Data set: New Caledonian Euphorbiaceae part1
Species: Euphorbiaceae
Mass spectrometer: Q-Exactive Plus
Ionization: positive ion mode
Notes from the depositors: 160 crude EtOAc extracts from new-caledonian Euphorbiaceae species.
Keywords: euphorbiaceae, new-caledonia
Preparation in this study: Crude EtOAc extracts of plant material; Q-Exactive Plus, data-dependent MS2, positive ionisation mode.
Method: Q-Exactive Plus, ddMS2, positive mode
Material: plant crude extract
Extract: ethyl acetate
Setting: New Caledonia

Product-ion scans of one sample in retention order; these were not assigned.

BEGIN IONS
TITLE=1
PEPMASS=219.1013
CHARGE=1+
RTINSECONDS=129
129.070 144
131.086 271
141.070 179
157.065 186
158.072 71
159.080 300
161.096 39
169.064 156
170.072 60
174.067 475
175.075 135
186.067 110
189.091 999
190.094 85
191.106 59
201.091 413
219.101 408
END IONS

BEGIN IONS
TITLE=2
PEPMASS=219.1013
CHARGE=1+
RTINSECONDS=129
129.070 177
131.085 299
132.089 58
141.070 184
142.073 43
157.065 211
158.072 92
159.080 288
160.083 65
169.064 141
170.072 74
174.067 522
175.073 182
186.067 142
187.072 45
188.083 38
189.091 999
190.094 264
191.108 49
201.091 405
202.094 120
219.101 378
END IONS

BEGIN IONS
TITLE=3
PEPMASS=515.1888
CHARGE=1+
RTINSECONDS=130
86.882 49
109.100 37
114.091 321
117.084 43
151.039 75
167.070 56
167.142 41
208.133 68
228.159 95
242.292 40
515.188 999
END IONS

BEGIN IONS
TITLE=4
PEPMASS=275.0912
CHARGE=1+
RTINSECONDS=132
107.049 999
139.039 167
169.049 127
END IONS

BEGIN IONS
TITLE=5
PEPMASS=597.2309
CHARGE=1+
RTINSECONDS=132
175.036 999
204.076 163
217.084 147
219.062 210
352.127 78
385.125 573
399.141 632
400.145 71
401.157 67
549.205 63
597.230 573
END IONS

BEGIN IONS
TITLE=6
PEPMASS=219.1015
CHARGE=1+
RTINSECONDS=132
129.070 155
131.085 261
141.070 180
157.065 201
158.072 69
159.080 297
161.095 35
163.075 32
169.064 131
170.072 44
174.067 494
175.075 148
186.067 121
188.083 32
189.091 999
190.094 68
191.106 56
201.091 413
202.094 36
219.101 443
END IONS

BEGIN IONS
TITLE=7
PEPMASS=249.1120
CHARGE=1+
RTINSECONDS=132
105.070 37
129.070 202
131.086 395
133.065 38
143.085 91
145.065 96
157.065 201
159.080 779
161.096 249
169.076 72
171.080 173
187.075 566
188.925 42
189.091 285
199.075 74
204.078 341
205.085 71
216.078 91
218.093 82
221.116 40
231.102 242
249.112 999
END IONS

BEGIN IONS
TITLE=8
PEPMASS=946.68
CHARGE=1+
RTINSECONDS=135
475.328 7
588.409 6
606.422 6
701.493 7
719.507 14
946.676 999
END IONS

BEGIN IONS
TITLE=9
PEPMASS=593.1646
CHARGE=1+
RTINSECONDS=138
123.044 500
135.044 38
139.039 891
147.044 84
151.039 999
152.042 36
153.054 36
163.039 85
165.054 152
181.049 43
193.049 110
273.075 49
285.075 81
289.070 447
291.085 69
301.070 77
303.086 222
END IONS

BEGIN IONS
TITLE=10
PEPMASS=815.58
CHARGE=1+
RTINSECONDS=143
148.194 6
157.978 7
325.864 6
361.119 6
383.997 7
490.431 6
811.165 9
815.581 999
END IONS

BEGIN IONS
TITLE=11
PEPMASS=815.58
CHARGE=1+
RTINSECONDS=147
149.015 6
229.958 8
432.134 6
554.693 8
815.580 999
END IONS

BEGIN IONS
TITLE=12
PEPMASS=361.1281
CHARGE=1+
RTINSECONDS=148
67.019 310
69.034 940
95.013 313
105.070 382
109.065 359
113.024 999
137.060 592
142.077 300
143.086 329
155.085 303
157.101 653
161.060 384
169.101 335
185.096 623
195.117 321
201.091 511
223.112 488
227.106 326
241.122 721
251.106 479
269.117 319
315.122 613
END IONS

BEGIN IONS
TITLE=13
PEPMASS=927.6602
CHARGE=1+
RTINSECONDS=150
229.749 7
927.660 999
END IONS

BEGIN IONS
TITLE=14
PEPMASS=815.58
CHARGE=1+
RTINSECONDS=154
60.035 6
334.849 6
815.581 999
END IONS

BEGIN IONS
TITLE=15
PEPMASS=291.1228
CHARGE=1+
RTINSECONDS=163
123.044 137
131.086 76
139.039 283
143.086 64
147.044 59
157.065 52
159.080 189
161.096 58
170.072 190
171.081 135
187.075 266
189.091 129
198.067 95
199.075 100
204.078 85
216.078 240
221.117 57
231.101 669
232.105 49
249.112 999
250.116 64
291.123 340
END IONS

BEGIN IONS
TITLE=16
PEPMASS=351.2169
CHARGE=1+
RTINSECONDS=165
95.086 91
107.086 174
114.091 260
121.101 170
123.080 96
133.101 84
135.080 999
137.096 136
149.096 337
151.112 97
155.070 142
165.091 101
179.107 220
193.122 96
201.127 235
255.174 163
273.184 175
297.186 95
315.195 758
316.199 88
333.206 379
351.217 252
END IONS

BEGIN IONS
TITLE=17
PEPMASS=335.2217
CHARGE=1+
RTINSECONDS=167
93.070 233
95.049 719
95.086 246
97.065 363
107.086 330
109.101 216
121.065 235
121.101 290
133.101 238
135.080 296
135.117 999
137.059 264
163.075 804
175.148 273
179.070 317
229.158 313
265.180 426
271.205 301
289.215 389
299.200 277
317.210 305
335.221 374
END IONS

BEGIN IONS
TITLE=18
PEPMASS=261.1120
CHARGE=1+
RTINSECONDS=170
131.085 54
141.069 109
157.064 52
158.072 32
159.080 106
169.065 101
170.072 64
174.067 77
175.074 35
186.067 169
187.073 34
189.091 444
190.094 41
191.106 46
201.091 999
202.094 78
219.101 559
220.104 49
261.110 78
END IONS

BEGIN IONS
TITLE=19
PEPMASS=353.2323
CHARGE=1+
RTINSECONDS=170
93.070 464
95.086 200
105.070 180
107.086 513
109.101 175
119.085 324
121.101 659
123.080 138
133.101 196
135.080 999
135.117 255
137.096 333
145.101 427
149.096 498
159.116 180
161.096 141
163.111 225
201.164 136
229.158 285
257.189 143
281.189 158
353.232 171
END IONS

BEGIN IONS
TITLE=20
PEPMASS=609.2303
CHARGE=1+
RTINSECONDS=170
114.091 146
209.165 32
228.159 36
234.086 86
363.121 78
367.114 32
379.114 78
382.137 208
383.145 82
394.138 262
397.126 261
411.137 41
412.149 999
413.153 128
425.157 32
609.239 234
END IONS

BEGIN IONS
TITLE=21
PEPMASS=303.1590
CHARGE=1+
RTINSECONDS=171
95.086 65
97.065 133
99.081 120
109.101 301
137.060 70
137.096 191
151.039 887
151.075 118
151.111 271
159.080 278
177.091 262
179.106 187
187.075 52
191.070 249
201.091 109
217.086 179
239.143 64
243.138 77
257.154 65
267.137 84
285.148 95
303.159 999
END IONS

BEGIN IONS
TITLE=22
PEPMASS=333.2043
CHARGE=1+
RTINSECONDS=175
93.069 300
95.084 80
107.048 135
107.084 817
114.090 157
119.084 147
123.042 96
123.078 88
133.099 101
135.078 999
135.114 141
147.078 92
157.099 75
161.093 223
179.104 77
187.109 84
199.109 82
215.103 84
215.139 154
233.113 98
297.180 89
315.190 126
END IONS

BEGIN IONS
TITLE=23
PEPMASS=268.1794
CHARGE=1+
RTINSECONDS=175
74.096 999
175.120 128
195.089 471
268.176 139
END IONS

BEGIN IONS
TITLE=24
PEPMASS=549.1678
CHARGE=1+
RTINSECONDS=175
114.090 60
123.042 999
124.046 41
139.037 545
151.036 83
169.098 58
189.088 42
213.088 104
259.092 68
273.071 56
END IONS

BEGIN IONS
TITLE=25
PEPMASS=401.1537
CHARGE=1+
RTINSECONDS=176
107.047 310
159.077 214
167.067 906
187.072 163
205.082 113
217.082 487
247.092 128
248.077 104
263.101 156
271.091 122
279.096 95
291.096 162
308.099 126
315.080 999
316.085 96
323.121 126
330.103 591
337.101 122
343.111 308
353.095 99
368.117 115
383.141 105
END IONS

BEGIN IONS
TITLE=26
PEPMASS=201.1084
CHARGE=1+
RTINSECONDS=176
55.054 662
59.049 33
83.048 206
101.058 848
111.042 999
112.045 32
129.052 517
147.062 90
155.972 43
201.108 304
END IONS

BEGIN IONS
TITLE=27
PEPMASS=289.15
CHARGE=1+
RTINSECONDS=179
94.065 100
195.091 999
196.095 218
289.152 226
END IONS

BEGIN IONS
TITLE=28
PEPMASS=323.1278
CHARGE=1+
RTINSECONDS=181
203.085 82
231.080 315
232.086 36
241.086 202
248.083 168
259.076 139
260.081 74
263.106 424
269.082 52
276.078 400
277.084 211
290.092 73
291.101 999
292.108 316
293.080 132
294.088 109
295.096 86
295.131 33
305.116 182
307.096 66
308.103 269
323.128 454
END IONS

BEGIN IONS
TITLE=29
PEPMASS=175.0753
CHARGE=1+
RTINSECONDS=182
91.055 16
105.070 33
115.054 136
117.070 42
119.086 53
125.003 20
129.070 15
133.101 44
134.956 14
143.049 71
144.056 44
147.080 41
151.938 17
152.965 13
160.052 400
161.056 29
175.075 999
END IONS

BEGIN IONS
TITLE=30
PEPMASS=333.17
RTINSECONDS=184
95.049 646
97.065 742
107.085 483
109.101 376
133.101 240
135.080 423
145.064 294
151.039 252
151.112 263
159.080 347
161.096 260
163.039 436
163.075 365
177.091 487
181.049 279
187.074 247
189.091 310
203.070 307
287.200 334
303.158 811
315.158 769
333.169 999
END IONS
